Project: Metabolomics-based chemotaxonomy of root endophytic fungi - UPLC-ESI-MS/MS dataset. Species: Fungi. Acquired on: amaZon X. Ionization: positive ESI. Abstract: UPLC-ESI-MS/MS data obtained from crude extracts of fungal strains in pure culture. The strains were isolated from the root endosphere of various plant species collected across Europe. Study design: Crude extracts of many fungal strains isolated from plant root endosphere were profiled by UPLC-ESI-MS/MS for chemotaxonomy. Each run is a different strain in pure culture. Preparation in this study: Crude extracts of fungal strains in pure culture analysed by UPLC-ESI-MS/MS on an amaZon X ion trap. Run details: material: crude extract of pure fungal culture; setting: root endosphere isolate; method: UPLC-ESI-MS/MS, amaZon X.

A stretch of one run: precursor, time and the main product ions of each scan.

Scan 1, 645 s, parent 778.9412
<pre>
326.2415/999;
538.3173/970;
453.3069/675;
665.4177/324;
539.2921/211;
425.3122/204;
454.3006/155;
327.2237/153;
340.2646/151;
666.3924/141;
750.4899/109;
566.3608/96;
484.3283/92;
241.1418/79;
693.4907/68;
298.2104/60;
341.2564/60;
295.2892/58;
325.8739/51
</pre>

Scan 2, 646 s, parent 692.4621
<pre>
416.2531/999;
577.2554/851;
289.0499/227;
578.2746/198;
417.2410/194;
283.1842/132;
404.1822/96;
513.2688/54
</pre>

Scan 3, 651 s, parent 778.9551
<pre>
538.3075/999;
326.2269/953;
453.3066/793;
665.3705/283;
425.2948/243;
539.2817/203;
340.2067/169;
327.2172/157;
454.2711/124;
666.4125/102;
566.2844/98;
750.4424/81;
580.3396/79;
510.2869/67;
693.4257/61;
439.3349/54;
354.2640/51;
241.1759/50;
751.4902/49
</pre>

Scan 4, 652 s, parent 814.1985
<pre>
797.3842/999;
326.2360/245;
487.3399/207;
572.3303/197;
798.3882/130;
699.4173/91;
573.2757/79;
598.2639/59;
488.3127/57;
327.2556/49
</pre>

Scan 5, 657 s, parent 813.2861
<pre>
797.3771/999;
326.1786/178;
487.2819/166;
572.3145/158;
784.4859/107;
699.3860/105;
785.5137/70;
573.3485/67;
598.1627/60;
459.3477/55;
488.2693/45;
327.2046/44
</pre>

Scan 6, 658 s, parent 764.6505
<pre>
665.2203/999;
545.1587/706;
517.1499/494;
666.2128/395;
644.1999/329;
418.1516/320;
518.2076/247;
546.1532/240;
736.3234/172;
397.1624/162;
598.2095/120;
737.3482/91;
419.1418/89;
645.2072/80;
745.2168/63;
667.2021/62;
599.2161/49
</pre>

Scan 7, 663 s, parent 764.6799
<pre>
665.2105/999;
545.1808/725;
517.2231/540;
666.2062/402;
644.2484/303;
418.1574/294;
546.2176/244;
736.3000/192;
518.1598/172;
598.2200/149;
397.1750/97;
745.3122/95;
419.2200/84;
737.3376/83;
645.2556/72;
298.1270/70;
667.1775/65;
547.2114/43
</pre>

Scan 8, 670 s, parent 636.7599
<pre>
281.1478/999;
617.2064/631;
263.1414/516;
261.0746/474;
245.1919/344;
601.2145/291;
205.1331/269;
619.1924/267;
579.1208/239;
279.1362/233;
243.1185/217;
618.2139/216;
599.2467/203;
207.0529/158;
584.2189/157;
437.1919/142;
297.1871/141;
282.0574/140;
583.1755/140;
600.1470/126;
555.2756/122;
561.1774/117;
262.1607/112;
581.2800/109;
374.1674/105;
219.1505/102;
557.1630/100;
436.9308/99
</pre>

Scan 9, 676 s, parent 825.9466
<pre>
626.2531/999;
326.1513/727;
586.2734/382;
487.3632/368;
598.1263/268;
399.1517/258;
427.2378/227;
599.1018/220;
741.4232/220;
627.3589/219;
354.2760/201;
473.3155/194;
360.1673/186;
600.3571/185;
698.2813/184;
798.4903/150;
402.3256/144;
444.9706/137;
713.3900/132;
275.1514/129;
426.6780/116;
585.9512/114;
228.1114/113;
797.4110/110;
647.4596/108;
416.9951/100;
601.3344/100;
388.2227/96
</pre>

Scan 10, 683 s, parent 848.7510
<pre>
820.5148/999;
821.5308/433;
720.3452/287;
521.2507/192;
822.5665/110;
630.3375/106;
707.4120/99;
735.4090/81;
584.3539/76;
493.2012/70;
522.2858/70;
734.4006/68;
539.2678/64;
736.3792/60;
721.3542/56;
715.4157/47;
708.4376/45
</pre>

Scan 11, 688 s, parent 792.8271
<pre>
326.2288/999;
552.3239/938;
453.3145/427;
679.4263/271;
529.2258/218;
553.3386/188;
467.3113/186;
439.2618/159;
327.2185/149;
530.2502/148;
773.4082/125;
354.2384/120;
603.3417/115;
591.1990/97;
454.2349/89;
241.1678/77;
498.2929/77;
764.5515/77;
772.4127/75;
733.4045/74;
774.4008/73;
566.3942/73;
531.2362/71;
312.2029/64;
680.4744/61;
404.1312/60;
468.3766/59;
527.1375/52
</pre>

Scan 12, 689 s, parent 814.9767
<pre>
797.4055/999;
798.3054/376;
786.5919/249;
787.5818/120
</pre>

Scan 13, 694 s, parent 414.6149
<pre>
396.3297/999;
116.1295/901;
282.2976/816;
336.3069/667;
354.3134/659;
324.2603/267;
342.2859/188;
337.3342/181;
283.3526/159;
397.3513/149;
355.2651/137;
265.2447/131;
281.2870/78;
117.1363/53;
306.2551/47;
284.2336/43
</pre>

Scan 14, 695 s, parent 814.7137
<pre>
797.3895/999;
798.3077/307;
786.6174/129;
787.5458/48
</pre>

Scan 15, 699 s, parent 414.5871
<pre>
396.3405/999;
354.2888/843;
282.2810/766;
336.3140/746;
116.1390/597;
397.4073/288;
342.2916/249;
283.2527/205;
397.1325/197;
265.2549/184;
355.3179/179;
324.2234/166;
117.0661/163;
343.2664/148;
325.3897/141;
337.2699/140;
281.1673/107;
217.1155/94;
307.2756/85;
297.1873/73;
330.0828/60;
328.1799/58;
298.2717/54;
364.1783/51;
370.2406/51;
310.3343/42
</pre>

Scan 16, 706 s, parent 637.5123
<pre>
619.2379/999;
281.1361/781;
263.1143/672;
601.1929/615;
245.1277/450;
618.8540/388;
603.2240/360;
297.0963/329;
261.1640/310;
620.2182/274;
279.1301/225;
585.2866/214;
619.9799/203;
243.1113/179;
603.0227/170;
581.1106/167;
225.1018/165;
280.1679/142;
602.1788/140;
543.2098/140;
282.1614/136;
618.3237/131;
617.6990/130;
621.1337/129;
583.3016/129;
376.2103/124;
227.1521/124;
177.0530/123
</pre>

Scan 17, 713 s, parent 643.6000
<pre>
224.1678/999;
285.1068/792;
369.2495/771;
585.2236/232;
242.1375/153;
370.2470/125;
420.1589/120;
402.2597/116;
556.2232/106;
625.2897/95;
530.1748/93;
286.1401/93;
603.2031/92;
626.2770/87;
529.2035/79;
227.0555/74;
624.2599/68;
627.3870/62;
623.4694/59;
381.1508/59;
482.2025/55;
380.1413/54;
214.1434/53;
245.1643/47;
459.2209/46;
383.2337/43;
225.1242/41;
215.0495/40
</pre>

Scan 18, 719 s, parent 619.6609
<pre>
281.1452/999;
601.2512/226;
282.1471/190;
263.0896/190;
245.1197/106;
279.1168/100;
261.1365/66;
563.2281/60;
600.1991/55;
420.7814/51;
545.2705/48;
421.1382/47;
602.1940/47;
501.3626/45;
199.0539/44;
189.0709/44;
217.1953/42;
262.1460/41;
225.0199/41
</pre>

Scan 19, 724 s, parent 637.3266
<pre>
619.2040/999;
620.1425/296;
281.1645/247;
601.2343/126;
421.1570/86;
618.2836/76;
621.2368/71;
263.1783/68;
602.2697/66;
422.1448/65;
581.2256/56;
245.1660/48;
617.8181/41;
282.2237/40
</pre>

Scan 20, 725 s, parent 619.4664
<pre>
281.1388/999;
421.1342/313;
601.2045/205;
263.1468/179;
282.1477/166;
245.1503/75;
583.2778/54;
225.1049/51;
602.2935/51
</pre>

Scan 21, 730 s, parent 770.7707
<pre>
369.2598/999;
530.2778/365;
224.1716/344;
402.1775/177;
242.1601/164;
529.3210/158;
370.2310/124;
496.3280/92;
547.2416/92;
643.3690/83;
656.3792/78;
548.3014/52;
403.1919/52;
225.1779/49;
609.3864/46;
531.1185/43
</pre>

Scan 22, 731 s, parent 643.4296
<pre>
224.1580/999;
369.2402/826;
529.3120/249;
225.1515/190;
242.1638/181;
370.2299/155;
402.1684/121;
530.2613/87;
420.3029/80;
625.2262/67;
401.8630/61;
626.3030/57;
190.0346/54;
597.0852/45;
421.2253/43;
579.1068/42;
243.1029/41
</pre>

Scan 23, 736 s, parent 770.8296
<pre>
369.2471/999;
751.4232/594;
224.1496/508;
530.2764/353;
765.4398/205;
489.2984/205;
753.4387/202;
752.4290/189;
513.2828/183;
402.2597/165;
750.3541/165;
242.1256/163;
515.4295/161;
735.2737/149;
733.2411/146;
598.4287/137;
370.2498/134;
473.2766/130;
713.3473/130;
495.3425/127;
547.2687/126;
403.2503/118;
455.2105/114;
689.2858/114;
496.3413/111;
766.5469/110;
659.1758/107;
657.1890/99
</pre>

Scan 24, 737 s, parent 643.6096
<pre>
369.2592/999;
625.3108/819;
224.1132/786;
415.2346/324;
626.3250/321;
370.2345/294;
459.2201/284;
242.1428/254;
529.2788/250;
627.3862/223;
607.1475/187;
285.1535/185;
624.3204/174;
225.1865/150;
303.2013/146;
283.1807/145;
482.2943/141;
381.1624/138;
301.3149/126;
394.1678/102;
598.1516/102;
341.1527/95;
306.1016/93;
393.3098/88;
397.2937/87;
608.2849/85;
555.3340/83;
349.1440/82
</pre>

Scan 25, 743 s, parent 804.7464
<pre>
293.1554/999;
391.2326/474;
690.3725/473;
691.3646/250;
785.4621/225;
294.2026/127;
767.4328/114;
392.1693/97;
718.3593/81;
786.4590/62;
787.3253/61;
456.2898/57;
505.3685/56;
246.1241/43
</pre>

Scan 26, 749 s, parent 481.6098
<pre>
355.1997/999;
356.2239/251;
465.2827/141;
283.1323/66
</pre>

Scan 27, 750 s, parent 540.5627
<pre>
523.3596/999;
524.3386/314;
327.1806/119;
329.1770/80;
315.2602/62;
333.2407/48
</pre>

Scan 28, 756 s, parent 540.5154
<pre>
523.3041/999;
327.1607/341;
524.2956/258;
315.2154/104;
329.1933/92;
328.1729/46;
333.1783/43;
521.2831/40
</pre>

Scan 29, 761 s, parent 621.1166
<pre>
281.1352/999;
263.1379/151;
282.1348/131;
603.2627/99;
225.0779/63;
601.2544/57;
279.1644/52;
189.0891/50;
605.3144/49;
423.2008/46;
245.1226/44;
261.2406/41
</pre>

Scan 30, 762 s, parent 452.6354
<pre>
435.3106/999;
436.3464/276;
239.1079/174;
312.3677/88;
310.3497/86;
244.2492/72;
434.8255/60;
434.4618/59;
410.0011/52;
407.2094/52;
240.1334/51;
322.0863/47;
434.2018/44;
433.3239/43
</pre>
